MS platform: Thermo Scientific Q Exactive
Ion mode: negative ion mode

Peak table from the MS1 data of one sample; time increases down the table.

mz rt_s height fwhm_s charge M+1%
313.931 91 6.3e4 44 1 15
93.009 91 6.2e4 55 - -
286.912 91 6.0e4 38 - -
136.999 91 6.0e4 64 - -
232.924 91 5.7e4 44 - -
236.953 91 5.7e4 45 1 18
163.015 91 5.6e4 70 - -
189.030 91 5.4e4 62 - -
252.978 91 4.8e4 22 - -
360.935 91 4.7e4 24 1 22
252.884 91 4.5e4 43 - -
160.026 91 4.4e4 64 - -
146.025 92 2.5e5 75 - -
336.898 92 2.4e5 26 1 19
154.947 92 2.3e5 63 - -
118.030 92 2.2e5 91 - -
300.968 92 1.7e5 34 - -
258.921 92 1.4e5 32 - -
232.979 92 8.4e4 34 - -
187.107 92 7.0e4 97 - -
222.991 92 6.7e4 51 - -
335.902 92 5.1e4 30 - -
209.934 92 5.1e4 40 - -
173.957 92 4.9e4 40 - -
94.005 92 4.7e4 55 - -
299.972 92 4.6e4 27 - -
339.927 92 7.1e4 28 - -
167.065 94 8.0e4 31 - -
92.034 95 4.5e4 27 - -
116.072 96 2.7e5 27 1 5
134.047 96 1.4e5 52 - -
105.038 96 6.9e4 32 - -
118.041 96 5.0e4 72 - -
157.087 97 6.5e4 38 - -
156.991 97 5.5e4 59 - -
111.020 98 6.7e4 46 - -
71.013 102 5.7e4 89 - -
77.015 108 4.0e4 34 - -
736.137 115 5.1e4 8 1 53
98.949 116 1.1e5 10 - -
666.059 116 8.4e4 9 1 41
489.277 117 2.8e5 8 1 28
298.943 117 2.7e5 8 1 4
100.946 117 4.3e4 9 - -
239.997 118 3.3e5 12 - -
217.976 119 9.7e4 10 - -
473.282 120 1.0e5 8 1 34
220.968 120 5.8e4 9 - -
98.956 120 5.4e4 9 - -
439.113 120 5.3e4 7 - -
218.979 121 1.8e5 9 1 6
215.997 121 2.6e5 11 1 8
200.986 121 2.4e5 10 1 7
179.002 121 5.3e4 11 - -
250.145 122 1.1e5 9 1 16
187.007 123 9.3e4 9 1 13
158.987 123 5.9e4 11 - -
328.065 123 4.9e4 10 1 21
311.169 123 3.4e5 9 1 17
325.184 123 3.2e5 9 1 19
339.200 123 1.4e5 8 1 19
224.002 123 9.6e4 12 1 12
241.976 123 5.5e4 11 - -
297.153 124 1.1e5 7 1 17
146.908 125 1.1e5 71 - -
283.110 125 2.5e5 7 1 13
227.997 125 9.2e4 10 - -
212.002 125 7.2e4 14 - -
653.301 125 4.3e4 8 1 46
229.958 126 1.2e5 11 1 9
230.997 126 6.5e4 12 - -
243.992 128 3.1e5 12 1 7
230.013 128 1.2e5 10 - -
188.002 128 7.8e4 12 - -
156.012 128 6.0e4 11 - -
314.975 128 5.7e4 12 - -
300.870 128 5.5e4 18 - -
239.013 130 3.6e5 10 1 9
224.997 130 4.6e4 10 - -
217.017 131 2.5e5 10 1 9
259.969 132 6.7e4 12 - -
270.008 132 4.7e4 10 - -
188.905 132 7.6e4 29 - -
203.002 133 1.5e5 10 1 9
239.129 134 8.4e4 7 1 14
126.953 135 1.2e5 10 - -
181.017 138 9.7e4 7 1 15
137.024 139 1.1e5 10 - -
194.906 139 1.0e5 19 - -
82.954 140 1.2e5 13 - -
84.951 140 4.5e4 11 - -
295.609 142 9.3e4 6 2 29
150.056 142 6.8e4 22 - -
263.013 142 5.1e4 7 - -
311.295 144 3.4e5 5 1 22
95.025 144 1.6e5 56 - -
224.803 144 4.1e4 18 - -
297.280 144 4.1e4 5 - -
329.248 144 1.1e5 5 1 29
305.248 144 7.5e4 5 - -
